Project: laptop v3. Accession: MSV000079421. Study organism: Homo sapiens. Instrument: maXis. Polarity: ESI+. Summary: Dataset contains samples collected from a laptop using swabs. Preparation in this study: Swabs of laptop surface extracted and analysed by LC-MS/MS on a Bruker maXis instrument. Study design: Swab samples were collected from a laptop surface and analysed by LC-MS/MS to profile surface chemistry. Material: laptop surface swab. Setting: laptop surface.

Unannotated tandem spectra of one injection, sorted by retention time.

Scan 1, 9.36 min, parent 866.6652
strong (>30%): 129.9884 142.9475 158.9684 160.8981 226.9455 266.9716 351.1058 355.1939 362.9144 430.9022 483.2891 583.4328 613.4149 664.4890 777.8964 830.5894 835.5616 846.5682 846.8690 851.0349 863.6368 864.6188 866.6574
medium (5-30%): 64.9286 213.9593 277.2116 296.9970 430.3521

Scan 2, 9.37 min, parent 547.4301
strong (>30%): 263.1613 264.1666 547.4315
medium (5-30%): 81.8740 82.8883 128.0868 130.8790 182.8047 189.2404 197.9973 202.1319 246.0952 251.2377 257.1408 257.8588 258.1782 275.1427 298.3386 336.9323 337.1258 365.1374 396.8771 408.3802 477.3462 524.3272 544.4049 545.3259 545.3793

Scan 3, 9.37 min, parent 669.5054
strong (>30%): 226.9513 239.1241 667.4644 667.7969 669.5125
medium (5-30%): 158.9633 211.1181 230.9305 240.1484 283.2563 311.3063 330.9474 351.2508 362.9230 385.2300 385.2767 386.2334 430.9058 551.3633 585.4514 594.7112 666.4730 666.7947 667.1229 667.3622 667.5333 667.7207 667.9547

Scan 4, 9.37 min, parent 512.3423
strong (>30%): 512.3471
medium (5-30%): 79.9529 129.9832 132.0189 135.0036 158.9651 175.0331 175.9577 226.9492 249.1429 254.2505 261.9981 265.1355 265.9554 275.0866 314.1741 337.1060 338.1160 339.1698 376.9345 379.0570 395.3573 447.8692 460.4673 463.2876 482.2900 500.2364 509.2607

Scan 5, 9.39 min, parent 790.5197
strong (>30%): 756.5240 757.0322 757.5261
medium (5-30%): 158.9626 226.9492 265.9595 430.9073 503.3085 758.0320 758.5236 787.5641 788.0831 788.5309 788.5884 788.8589
weak (<5%): 245.0330 350.2736 570.4751 703.9442 723.2262 728.9703 748.4211 759.5223 765.1108 770.8555 786.5549 787.8661 788.1886

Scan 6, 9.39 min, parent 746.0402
strong (>30%): 173.1503 214.1538 226.9494 337.1029 743.5400 744.0529 744.5393
medium (5-30%): 117.0923 118.0971 185.1298 200.9466 243.1796 251.7238 265.9630 281.1291 294.9344 301.2141 301.7246 304.9736 312.1899 342.1396 349.2642 433.2533 472.9215 659.4707 742.5200 742.5852 744.1816

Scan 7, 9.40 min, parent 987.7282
strong (>30%): 226.9521 985.6829 987.7295
medium (5-30%): 129.9855 229.0479 230.9448 236.9872 265.9659 304.9698 326.1506 331.1543 406.2659 449.2425 461.2921 587.3409 618.0687 620.9047 687.5587 694.6315 729.5096 745.5624 756.5598 939.2761 945.6189 983.6554 984.6908 984.7136 985.7275

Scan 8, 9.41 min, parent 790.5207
strong (>30%): 756.5281 757.0311 757.5297
medium (5-30%): 129.9846 226.9497 265.9618 362.9217 430.9181 723.2217 756.1089 758.0344 758.5339 759.0061 759.0438 786.5724 787.5739 787.5987 787.8530 788.5772 788.8513
weak (<5%): 531.3461 639.9375 669.4411 688.4930 756.8663 776.0014 776.6562 788.7061

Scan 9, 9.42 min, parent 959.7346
strong (>30%): 959.7310
medium (5-30%): 129.9866 158.9628 174.0983 226.9538 239.0960 265.9614 284.9546 314.9897 318.0287 343.2112 391.0447 401.2356 401.9407 431.9195 561.8691 615.5754 673.4086 682.4745 755.6251 909.6820 929.5757 954.2064 955.6522 955.7054 956.7114 957.5140 957.7091

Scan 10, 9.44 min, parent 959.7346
strong (>30%): 959.7380
medium (5-30%): 129.9869 139.0683 158.9653 193.0792 217.0742 221.1071 226.9516 237.1358 257.1545 257.9619 265.9866 355.4386 363.2375 365.1311 387.2322 389.8544 418.6606 419.0065 421.2686 422.3059 474.2682 515.3296 519.0333 653.4548 930.9288 956.6994 957.6989

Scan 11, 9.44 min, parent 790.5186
strong (>30%): 756.5273 757.0296 757.5308
medium (5-30%): 158.9639 217.0788 226.9515 721.5561 756.4080 758.0342 768.8516 769.5299 786.5695 787.5629 787.6025 788.5631 788.8709
weak (<5%): 201.0710 341.0634 343.1378 447.9109 566.9023 654.3395 741.8586 768.1680 769.0059

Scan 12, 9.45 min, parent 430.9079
strong (>30%): 158.9625 226.9520
medium (5-30%): 90.9738 129.9871 133.1115 150.8842 159.9782 227.9602 228.9564 233.0775 265.9660 291.1904 295.0989 311.2993 312.2924 325.2003 335.1801 361.0578 362.9192 365.1539 382.2008 385.2352 389.0774 391.1630 394.4420 428.4002 429.2073 429.2485

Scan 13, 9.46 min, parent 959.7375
strong (>30%): 226.9497 959.7408
medium (5-30%): 158.9623 213.1019 216.9174 227.9473 231.0622 243.9319 265.9660 267.1565 283.2664 294.9358 310.9958 313.0296 362.9291 365.1290 415.2198 445.3556 492.3024 496.1352 658.4025 699.4283 821.2043 872.6072 908.2582 924.6442 931.6171 955.8109

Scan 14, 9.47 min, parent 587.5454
strong (>30%): 587.5416
medium (5-30%): 158.9672 168.1102 190.1661 218.0829 221.9171 249.1554 255.1771 286.1620 297.8815 315.1864 334.2475 440.0670 471.3780 489.3552 505.3433 518.3248 519.4799 522.1892 530.1761 584.4268 585.4476 585.7495

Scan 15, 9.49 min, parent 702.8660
strong (>30%): 158.9642 226.9529
medium (5-30%): 98.8629 104.9446 181.7984 197.9727 206.0470 228.9759 283.2706 287.1864 294.9322 301.0207 316.0564 347.2050 361.2436 362.9269 365.1380 401.2247 430.9076 501.3770 503.4183 589.4436 597.4073 637.4835 644.7706 666.4602 699.4907 701.1620

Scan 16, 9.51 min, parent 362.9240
strong (>30%): 158.9634 226.9518
medium (5-30%): 47.9826 90.9817 92.8979 135.9395 145.9067 156.9482 156.9906 159.9771 161.0251 168.9813 207.2168 226.9920 236.2614 243.1018 249.1413 290.1673 299.8601 303.1749 317.0517 318.3525 319.1797 323.1496 354.7799 360.2325 361.2281 361.2784

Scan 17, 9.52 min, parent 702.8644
strong (>30%): 158.9632 226.9513
medium (5-30%): 79.0686 90.9793 98.1291 129.9881 222.9892 265.9652 272.1936 283.1042 294.9328 298.9174 323.0316 334.1551 337.1096 361.2328 362.9231 365.1349 380.2488 390.2285 399.3911 417.2632 499.3637 655.4506 688.9284 699.1964 700.5259 701.0087

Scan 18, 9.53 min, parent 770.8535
strong (>30%): 158.9638 226.9515 362.9279
medium (5-30%): 90.9805 126.0698 138.9817 162.2129 198.9815 228.9529 262.2490 263.2569 281.2631 294.9334 299.1609 345.2112 408.7397 430.9137 435.1646 464.1934 482.7506 485.2267 485.2906 529.2815 745.0593 766.5104 767.0170 767.5551 768.5135

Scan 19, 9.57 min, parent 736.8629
strong (>30%): 226.9530 362.9297 430.9147
medium (5-30%): 58.0336 87.0290 129.9849 158.9635 158.9875 265.9626 291.1943 294.9477 300.0458 325.9256 420.8756 469.9420 536.3369 566.8973 602.5168 603.5143 628.3965 634.8740 672.5539 673.4257 691.7858 712.6630 733.4790 733.5502 734.9931

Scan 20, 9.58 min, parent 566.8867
strong (>30%): 158.9635 226.9511
medium (5-30%): 58.0863 87.9978 90.9772 127.0559 160.9661 161.0217 186.8953 246.8977 281.3088 287.2060 293.1711 294.9360 295.9253 337.1150 337.4181 353.0272 362.9332 564.5340
weak (<5%): 156.9473 213.8313 219.0679 225.9493 233.1163 307.8654 411.1417 561.3964

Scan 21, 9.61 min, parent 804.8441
strong (>30%): 226.9520 362.9265 430.9118 566.8848
medium (5-30%): 129.9850 146.9819 158.9638 195.9354 221.9474 226.9133 227.9537 265.9556 289.9055 294.9370 305.6683 333.9503 368.0395 432.9072 498.8985 537.9008 562.6421 634.8757 702.8655 770.8491 791.9985 801.6154 802.0953 802.5945

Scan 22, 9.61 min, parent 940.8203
strong (>30%): 226.9505 430.9157
medium (5-30%): 158.9643 207.8979 227.9578 265.9639 267.1670 294.9404 297.1654 362.9236 427.9718 498.8992 566.8935 567.8917 594.8921 605.9087 611.5115 634.8746 702.8599 702.9337 741.9998 770.8401 774.3190 838.8322 869.8886 906.8358 929.9937 938.7649

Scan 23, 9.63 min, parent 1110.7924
strong (>30%): 226.9510 362.9261 430.9151 566.8887 702.8617 770.8506 906.8313
medium (5-30%): 158.9641 294.9423 363.9284 498.9005 567.8853 634.8755 635.8845 703.8605 838.8364 839.8248 908.1057 908.8197 942.3211 974.8024 974.8112 975.8049 1008.8184 1042.8014 1093.8862 1107.7677 1110.8019

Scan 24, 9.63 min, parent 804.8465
strong (>30%): 158.9638 226.9509 362.9263 430.9135 498.8935 566.8891 634.8746
medium (5-30%): 90.0525 127.8847 148.9971 189.8598 191.0700 227.9606 228.9451 238.9735 245.7343 294.9316 430.9783 431.9152 460.9213 561.8929 636.8749 702.8645 770.8602 772.8098 782.8590 783.2397 802.5856

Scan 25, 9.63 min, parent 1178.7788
strong (>30%): 226.9510 362.9249 430.9121 566.8898 770.8538 838.8560 1042.8076
medium (5-30%): 158.9615 228.9469 242.9244 294.9418 467.3086 498.9016 567.9018 634.8713 636.8715 641.1959 698.8317 702.8652 773.5950 906.8301 974.7940 975.2971 975.8008 1008.7719 1008.8199 1110.8040 1111.2723

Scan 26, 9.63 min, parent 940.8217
strong (>30%): 226.9504 362.9276 430.9144
medium (5-30%): 135.8857 158.9676 228.9569 265.9615 294.9387 401.9489 431.9225 498.8999 566.8864 566.9762 634.8818 634.9556 702.8624 770.8467 838.8442 839.8538 885.2997 906.8130
weak (<5%): 272.7016 352.1806 403.9252 771.8925 805.8144 903.4197 904.9564

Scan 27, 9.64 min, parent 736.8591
strong (>30%): 158.9639 226.9520 362.9258 430.9135
medium (5-30%): 294.9426 361.2542 363.9323 431.9131 498.9009 566.8870 568.9144 634.8832 702.8685 703.8667
weak (<5%): 184.8841 226.8506 249.7625 365.1462 513.2460 734.5575 734.9755

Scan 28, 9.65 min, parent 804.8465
strong (>30%): 226.9507 362.9272 430.9102
medium (5-30%): 158.9651 294.9416 363.3919 431.9079 498.9011 512.9429 561.8538 566.8854 634.8682 702.8629 707.4828 770.8599
weak (<5%): 132.9850 226.8350 227.9594 265.9514 268.9702 362.6606 379.8669 431.0165 537.2563 537.9244 691.8977 736.3489 802.5511

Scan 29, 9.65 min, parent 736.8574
strong (>30%): 226.9499 362.9259 430.9134
medium (5-30%): 158.9635 228.9556 265.9599 287.0123 294.9382 415.1838 431.9222 498.9018 566.8874 567.9065 577.8744 634.8712 671.9012 688.1942 702.8553 725.0073 734.4428
weak (<5%): 73.9294 128.9593 153.0483 159.9677 266.0009 479.1295 637.3130 673.3091

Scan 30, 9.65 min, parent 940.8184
strong (>30%): 226.9521 430.9120
medium (5-30%): 49.0544 158.9626 174.9280 214.1164 227.9574 228.9669 233.1801 265.9620 294.9512 362.9263 388.7939 401.9323 431.9146 469.9203 498.8943 498.9507 566.8903 568.8988 582.8181 634.8732 677.4123 702.8624 702.9190 766.7665 838.8492 938.6202

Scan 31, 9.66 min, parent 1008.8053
strong (>30%): 226.9502 430.9163 702.8674
medium (5-30%): 158.9608 159.9737 227.9535 228.9560 242.9331 362.9214 363.9417 464.0461 498.9037 502.3070 533.2029 540.8848 566.8948 605.9089 634.8699 636.8846 686.1091 721.3282 770.8418 844.8102 872.8514 940.8569 954.5852 974.8185 1001.7424

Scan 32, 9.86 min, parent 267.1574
strong (>30%): 267.1558
medium (5-30%): 62.9980 69.9078 101.0597 112.9783 117.9416 141.8822 143.8621 148.1122 149.0260 162.9530 172.9822 182.1846 186.0538 190.8751 202.8841 205.0946 209.0785 209.9500 219.1536 226.9881 227.0329 233.9098 247.8645 251.9479 255.0316 265.1489 265.1782

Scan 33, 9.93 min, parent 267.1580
strong (>30%): 265.1360 267.1580
medium (5-30%): 99.0786 105.0343 128.9619 133.1000 133.9732 151.0845 152.9183 156.8955 163.1131 169.1282 172.9563 173.1289 180.9416 184.0065 187.9957 199.8631 205.8674 206.8958 223.9518 226.0188 227.0244 227.9271 229.0693 249.1459 251.0117 253.8900
